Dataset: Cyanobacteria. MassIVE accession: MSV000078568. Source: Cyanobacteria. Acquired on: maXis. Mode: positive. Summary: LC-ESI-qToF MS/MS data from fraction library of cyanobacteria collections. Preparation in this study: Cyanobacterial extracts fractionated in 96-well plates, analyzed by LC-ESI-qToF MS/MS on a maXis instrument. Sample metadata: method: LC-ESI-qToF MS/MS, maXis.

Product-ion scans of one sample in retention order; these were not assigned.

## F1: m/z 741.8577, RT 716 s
++++ over 50%	640.4792,655.4854,656.4904,674.4434,675.4344,676.4420,739.5500,739.5957
+++ 20 to 50%	195.0564,263.1217,267.1080,277.2714,311.2618,330.1678,341.2509,362.9189,365.1703,379.1774,405.9913,410.7362,432.2141,457.3788,459.3299,531.4047,583.8963,601.2855,607.5770,619.3508,635.4844,639.4703,657.5026,659.5551,672.4803,677.4512,738.5208,738.6077

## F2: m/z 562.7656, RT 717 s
++++ over 50%	142.9368,226.9466,311.2544,430.9180,559.3878,559.5061,559.5587
+++ 20 to 50%	123.1145,141.1629,205.1955,207.1699,273.1522,294.9476,305.2534,313.2689,330.8459,362.9222,385.1687,420.4441,425.1452,507.8118,514.4383,520.3585,522.3441,527.3311,544.4200,544.5361,546.4973,556.2721,556.9503,560.5162,560.8243

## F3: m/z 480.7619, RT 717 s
++++ over 50%	123.1145,231.1000,243.2807,243.9360,350.3839,403.3502,420.4482,441.2928,462.4193,462.4643,463.4623,476.5304,476.6694,477.4821,478.2564,478.3174,478.4610

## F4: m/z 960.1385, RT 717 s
++++ over 50%	703.4743,955.6796,957.6996
+++ 20 to 50%	124.1189,228.9513,297.1930,303.1779,321.2482,349.1956,436.2162,441.2928,526.3172,553.3615,629.4730,630.4744,644.4378,644.4781,649.5173,659.5052,669.5024,688.4558,700.4435,704.4483,733.4611,754.5796,755.5419,881.9150,956.6864,956.8195,958.2391
++ 5 to 20%	331.1925,438.4966,444.2573,705.5567,827.5744,881.6490

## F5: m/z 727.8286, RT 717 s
++++ over 50%	685.4374,686.4453,725.4229,725.5226
+++ 20 to 50%	133.1035,195.1680,237.1405,242.2173,310.2487,312.2954,344.3056,345.1702,355.2906,385.1883,476.4001,564.5369,566.9149,640.7082,658.4500,663.5228,664.4970,668.4114,671.5068,698.4930,709.5169,724.8479,725.0211,725.5312,725.5546

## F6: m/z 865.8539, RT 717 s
++++ over 50%	797.4787,798.4916
+++ 20 to 50%	799.4877,862.6456,863.4944
++ 5 to 20%	116.0798,142.9368,195.1013,226.9534,230.9972,259.2067,305.1734,327.0231,354.4106,355.1152,371.1692,376.9805,439.2220,509.3914,577.4722,584.2744,592.4440,593.2725,612.4680,662.4468,688.4688,722.4659,732.4644,759.5948,795.2224,829.5447,861.4802,862.5450,862.9137,863.6088,865.8536

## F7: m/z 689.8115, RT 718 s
++++ over 50%	151.0600,409.1942,435.2856,602.4801,621.5076,687.5936
+++ 20 to 50%	128.0255,149.0216,166.0896,228.1422,265.9912,289.2542,299.2000,348.2550,350.2463,398.0887,417.2883,422.2702,527.3956,603.4898,620.4358,622.5156,639.2438,648.4178,651.4413,655.5463,672.4926,686.4478,686.5087,686.5931,686.8011,686.9665,687.1300,687.4758,687.8030,689.8118

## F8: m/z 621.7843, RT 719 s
++++ over 50%	247.8804,605.4411,619.5140
+++ 20 to 50%	131.1617,229.9129,254.2809,259.8961,282.3099,283.3085,293.2784,311.2913,313.2669,328.2191,339.3430,340.2050,340.3721,341.3584,351.1183,375.2635,379.1862,431.2437,438.2637,438.4845,453.1809,483.2130,552.5992,559.5485,564.4639,602.4151,604.4293,617.1409,618.3939,618.5065,619.3228,619.4037,619.5602

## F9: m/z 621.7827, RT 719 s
++++ over 50%	604.4332,618.4987,619.4391
+++ 20 to 50%	226.9578,308.2995,390.3173,605.4390,619.3979,619.5075,619.5769
++ 5 to 20%	137.1374,237.1559,254.2775,262.2558,312.2918,345.2219,362.9310,376.3008,379.1937,426.4263,481.7003,530.4612,536.4404,564.6099,579.4343,583.4237,588.5997,602.5120,605.5147,613.0098

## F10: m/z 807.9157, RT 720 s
++++ over 50%	497.3088,555.2185,583.2523
+++ 20 to 50%	105.0687,131.0887,142.9401,155.1115,188.1054,200.9506,226.9489,257.0583,262.9297,288.9934,301.2084,313.2841,330.0347,336.2196,379.3177,498.3085,553.3333,553.4363,554.2839,556.2264,647.6017,674.4479,676.9319,738.4136,741.3609,742.4178,743.5568,765.6999,771.0778,804.6172,805.6167,805.7020
++ 5 to 20%	294.1512

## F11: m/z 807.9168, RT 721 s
++++ over 50%	146.1180,226.9488,270.9832,497.3177,498.3138,583.2540,674.4334,804.5804,805.5901
+++ 20 to 50%	147.1147,157.1004,227.9617,239.2318,242.9425,273.1850,304.8745,345.2292,360.1916,361.2044,365.1633,369.8936,388.2207,430.2438,481.2934,488.5944,532.1628,532.3510,551.3223,555.2167,556.2200,574.4300,576.5017,670.4500,724.5370,773.6197,804.6550

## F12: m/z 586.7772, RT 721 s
++++ over 50%	293.2917,352.2560,393.3777,398.3781,447.2905,523.5270,541.5311,544.5266,547.3907,549.3851,568.4224,582.3693,583.3348,583.4715,583.6183,583.7626,584.3878,584.4392,584.5252,584.5576,584.8256

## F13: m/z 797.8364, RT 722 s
++++ over 50%	270.9862,286.9787,288.9929,541.2438,795.6631,795.6727
+++ 20 to 50%	200.9532,285.2370,317.2161,321.2799,347.0243,367.1925,400.1948,431.3088,437.2594,446.2932,498.9109,500.3948,538.3469,542.2375,547.4925,561.4316,575.4695,593.3911,662.4451,664.1115,676.5997,711.6058,726.5891,734.4412,793.5812,794.5564,794.6355,794.6520,795.4514,795.5771

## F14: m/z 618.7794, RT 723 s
++++ over 50%	132.9840,142.9366,157.1127,261.1353,264.2669,266.2016,299.2045,332.3011,339.1920,348.2603,362.2599,411.2770,413.2082,454.3117,510.5456,519.3824,524.4739,524.5650,549.4684,552.9395,555.5676,564.3019,578.4089,581.4662,585.4652,598.5591,613.8715,614.5816,615.4982,615.5510,616.4279,616.5951,617.2443
+++ 20 to 50%	379.1896,604.4374

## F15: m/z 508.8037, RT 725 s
++++ over 50%	247.8803,256.2620,256.3076,264.2577,284.2907,302.1742,341.9395,460.6541,493.0120,506.4164,506.5630
+++ 20 to 50%	207.8379,226.9476,256.2296,257.2691,266.2736,306.8932,437.5058,438.5053,441.2848,467.7924,492.4735,499.3504,506.4657

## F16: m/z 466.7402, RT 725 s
++++ over 50%	111.0042,319.2187,394.4602,463.7719,464.2914
+++ 20 to 50%	242.2755,463.8799,464.3986,464.5195

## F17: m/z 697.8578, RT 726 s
++++ over 50%	401.3138
+++ 20 to 50%	158.9603,173.0805,209.0790,282.2712,402.3149,430.9226,694.5705,694.6155,695.5083,695.5909
++ 5 to 20%	141.1677,193.1634,226.9476,255.2114,309.2752,319.2135,337.1107,367.1703,390.3136,391.1357,402.3840,403.9822,480.5528,485.3455,561.3944,591.3823,629.5508,632.3799,632.4343,634.8743,659.2634,666.4583,680.0734,681.4700,695.5522

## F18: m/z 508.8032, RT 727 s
++++ over 50%	137.1283,156.1345,196.0644,226.9628,256.2635,256.2890,257.3203,270.3251,283.2585,284.2889,284.3290,357.1510,389.1865,433.2173,438.2473,440.1698,443.3274,449.1533,451.7760,465.3944,483.9616,492.4957,494.3034,505.1346,507.2321
+++ 20 to 50%	271.3164,505.5087,506.2880

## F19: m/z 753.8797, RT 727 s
++++ over 50%	313.2740,497.3141,751.5218,751.5762,751.6125
+++ 20 to 50%	129.0284,132.8811,149.0363,199.1048,233.1285,239.2384,407.2045,447.9312,499.3330,500.2939,509.4835,510.5111,539.2946,543.2283,615.4850,620.3933,631.4000,635.5167,682.5618,686.6072,688.4508,689.4484,689.6095,690.4302,709.3972,711.3722,712.3851,749.5107,750.4563,750.5269

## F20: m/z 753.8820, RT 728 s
++++ over 50%	497.3088
+++ 20 to 50%	709.3802,711.3904,751.5344
++ 5 to 20%	46.0268,175.1470,224.2399,279.1589,313.2723,331.2254,341.2711,353.2918,361.2124,498.3201,503.2043,505.4207,510.4915,511.3069,526.3452,527.5011,539.2963,574.4833,619.3972,646.4636,688.4500,689.4703,689.5945,704.7237,710.3671,712.3792,724.0132,750.4653,750.5193,750.6066,751.6158

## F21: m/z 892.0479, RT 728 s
++++ over 50%	311.2978,494.5731,753.5449,754.5510,755.5541,887.7980,888.5509,889.5874,889.6726
+++ 20 to 50%	169.1062,209.1078,226.9582,231.0821,260.2428,284.2639,301.0823,303.1194,361.2843,461.2780,472.9237,532.4665,559.2474,559.3463,600.5411,635.3158,640.5981,685.3040,686.4921,691.6476,745.5340,756.5385,775.5109,798.4868,887.5198,888.6650,888.7141

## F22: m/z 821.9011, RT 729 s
++++ over 50%	753.5481,754.5510
+++ 20 to 50%	497.3026,755.5570
++ 5 to 20%	132.1046,142.9346,205.1929,222.1856,239.2475,242.0875,265.1481,299.2654,318.2774,352.1818,352.3163,397.1405,407.2766,421.2528,457.3333,498.3203,537.3118,551.3605,638.2131,639.4805,657.3768,687.6188,688.4489,689.3887,689.4495,690.4726,757.4308,775.4927,775.5366,816.6039,819.4957,819.6152

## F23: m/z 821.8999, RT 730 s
++++ over 50%	753.5535
+++ 20 to 50%	497.3072,754.5538,755.5603
++ 5 to 20%	127.0383,171.1128,192.0979,219.1770,229.1237,235.2026,275.1168,277.0874,299.0734,314.1524,357.2157,407.2896,438.1982,471.3468,476.3410,477.3621,498.3146,499.3251,536.3409,537.2991,545.3463,599.4361,686.4626,688.6271,719.9354,753.6533,780.5692,788.0031,817.6124,818.6328,819.6219,819.7023

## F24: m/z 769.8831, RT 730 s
++++ over 50%	497.3064
+++ 20 to 50%	313.2775,434.3123,492.5364,566.8918,766.6607,767.5518,767.6188,767.7523
++ 5 to 20%	142.9492,162.1111,196.1289,223.0947,226.9494,230.9950,263.1211,277.1404,281.0864,302.2097,311.2581,319.2374,362.9285,452.3777,465.2408,497.3509,512.3211,513.2989,519.2988,528.3982,616.4211,630.2119,630.5316,634.8795,711.3651,722.4738,766.5644

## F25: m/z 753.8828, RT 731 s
++++ over 50%	497.3094
+++ 20 to 50%	498.3174
++ 5 to 20%	313.2731
+ up to 5%	127.0366,183.0613,185.0412,203.0529,239.2354,243.0865,257.2440,313.3164,314.2839,315.2796,335.2433,475.3295,476.3273,499.3121,709.3864,751.5380

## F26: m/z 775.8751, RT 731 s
++++ over 50%	497.3100
+++ 20 to 50%	498.3114,519.2946
++ 5 to 20%	127.0366,151.1460,185.0417,203.0530,239.2368,243.0819,311.2534,313.2744,314.2830,335.2543,475.3235,499.3127,520.2964,521.3271,549.4816,613.4756,673.5282,772.4820,772.5786,773.5166,773.5945
+ up to 5%	109.0248,176.0834,233.1986,260.1757,335.3053,414.3067,519.2401,523.3240,550.4868,704.5909,773.9668,775.8801

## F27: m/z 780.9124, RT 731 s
++++ over 50%	777.5372
+++ 20 to 50%	497.3082,498.3128,514.3641,520.2888,522.3090,776.5359,778.5376,778.6241
++ 5 to 20%	109.0299,156.0775,158.9644,185.0489,201.0189,220.2120,282.3319,313.2766,314.2798,315.2781,337.2282,339.2907,499.3123,500.3082,512.3115,515.3788,519.2965,523.5967,524.3257,527.3370,549.4519,550.4785,638.3569,645.4379,712.5909,718.6318,777.3806

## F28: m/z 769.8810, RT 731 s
++++ over 50%	313.2722,497.3095
+++ 20 to 50%	335.2642,468.2883,498.3158,519.3033,702.4762,766.5848,766.6465,767.6014
++ 5 to 20%	158.9670,197.0745,219.0795,226.9520,243.0788,273.2187,301.1069,301.1414,314.2721,321.1777,418.1349,459.3575,475.3248,484.2949,494.3438,501.4077,502.4110,503.3389,518.1788,536.3819,630.8958,638.4100,705.4592,754.6853,767.4753,767.7846

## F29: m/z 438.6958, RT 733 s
++++ over 50%	331.8341,394.8061,409.2015

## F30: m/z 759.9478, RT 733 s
++++ over 50%	229.1097,231.1244,755.6907,756.6921
+++ 20 to 50%	757.6985
++ 5 to 20%	86.8876,142.9786,148.9457,187.0809,209.0782,223.1302,226.7446,227.2123,232.1270,239.2771,251.2058,304.3586,320.3850,339.2668,355.1289,367.1432,373.4271,450.3839,454.4049,497.3953,498.3986,499.4018,500.4746,513.4595,516.6028,688.7466,690.5475,690.5896,692.4858,754.6686,757.1496

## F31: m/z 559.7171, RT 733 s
++++ over 50%	557.6489
+++ 20 to 50%	123.0302,162.9662,193.1198,328.3704,385.2053,439.3326,485.3604,517.6097,541.6266,557.5782,558.0038

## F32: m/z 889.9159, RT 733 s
++++ over 50%	753.6812
+++ 20 to 50%	754.6862
++ 5 to 20%	165.1276,238.2961,251.2815,259.1209,293.2617,313.3281,339.2339,377.3521,401.3614,445.3008,497.3936,537.3969,540.3398,577.4972,609.3834,613.3394,631.5302,661.5853,724.6968,755.6916,797.8618,802.7032,885.8486,886.7910,886.9253,887.7004,887.8018
+ up to 5%	197.1196,288.2734,375.3485,449.3708,498.3986,500.5236,615.6086

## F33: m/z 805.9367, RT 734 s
++++ over 50%	523.4116
+++ 20 to 50%	459.3222,524.4148,638.6115,803.7006,803.8001
++ 5 to 20%	146.1369,148.1429,232.2343,261.2203,265.2933,280.2048,313.3289,325.2658,339.3491,340.3528,401.3535,437.2788,461.4230,470.9055,477.4663,495.3593,497.5054,549.3701,561.5031,639.5221,671.7077,742.5433,745.5288,772.8616,802.6472,802.6866,802.7994,802.8857,802.9855,803.7798

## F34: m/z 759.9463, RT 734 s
++++ over 50%	231.1229,756.6957
++ 5 to 20%	140.1304,159.0598,182.1331,229.1103,239.2833,244.1811,315.2552,485.3168,497.4100,498.3982,499.3947,500.4175,590.5930,655.6307,675.6746,679.7361,723.9152,737.5898,755.6925,757.1758,757.7039
+ up to 5%	71.9603,209.1272,232.1300,252.2099,355.1216,417.4753,499.3536,543.5784,615.1991,642.6965,647.5488,755.9596,757.4948

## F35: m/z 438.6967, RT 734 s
++++ over 50%	184.9260,295.2314,371.2257,372.2437,406.3124,436.3098
+++ 20 to 50%	369.2053

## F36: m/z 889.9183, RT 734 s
++++ over 50%	753.6811,754.6842
++ 5 to 20%	144.1112,475.4074,494.6554,497.3939,498.3921,737.3989,755.6880,756.6899,887.7946
+ up to 5%	127.0602,142.1779,146.1297,190.0871,203.0877,206.1307,244.2464,313.3372,321.3156,344.2814,453.1207,499.3981,548.3332,574.3264,591.3574,609.3751,742.5812,755.5821,755.7791,757.6896,758.1586,791.5956,823.1749,823.7077,887.7256

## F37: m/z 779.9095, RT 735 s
++++ over 50%	497.3098,523.3249,776.5347
+++ 20 to 50%	498.3094,775.5309,777.5468
++ 5 to 20%	142.9371,158.9633,163.1487,207.2161,235.1992,239.2355,263.1208,263.2305,265.1258,278.1413,339.2862,361.2620,365.1909,372.1214,372.1636,410.0607,462.3861,467.2553,499.3141,501.3914,520.2911,524.3295,529.5252,530.5403,550.4946,573.0445,574.5889,584.8656,715.5897,776.7516

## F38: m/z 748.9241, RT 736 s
++++ over 50%	497.3077
+++ 20 to 50%	313.2737
++ 5 to 20%	239.2374,498.3106,746.8504
+ up to 5%	127.0375,145.0551,183.0710,185.0406,201.0724,203.0531,243.0828,269.1684,314.0074,314.2808,314.3672,315.2710,338.2301,352.2495,433.2673,457.3217,470.3746,474.3664,474.3967,475.3319,494.5587,498.3911,509.4927,551.5089,552.5070,591.4990,613.5483,615.6843,745.5280,745.5975,746.5850

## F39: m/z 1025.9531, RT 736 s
++++ over 50%	753.5479
+++ 20 to 50%	754.5595
++ 5 to 20%	174.1348,177.0140,204.0517,226.9209,226.9517,253.0990,275.2121,301.1758,363.2124,365.1355,375.2101,401.1880,473.2575,475.3463,490.4315,497.3102,519.4114,537.3008,538.2969,595.4034,695.4109,753.6359,755.5521,755.6037,755.6584,775.5187,782.5764,797.4781,897.0798,905.6107,979.4963,980.5218,1023.2072,1023.7007

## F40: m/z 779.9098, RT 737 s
++++ over 50%	497.3997,498.4023,523.4161,776.6608,777.6867
+++ 20 to 50%	203.0894,239.2725,314.3296,499.4054,524.4268,549.5776,550.5835,617.6181,777.6436
++ 5 to 20%	97.0464,110.1178,127.0649,142.1805,191.9440,226.9908,254.2030,291.2401,313.3301,339.3489,368.3728,373.3510,475.4059,495.3780,500.4901,520.4104,534.9009,580.2324,625.6939,734.7672,743.4288,776.8528
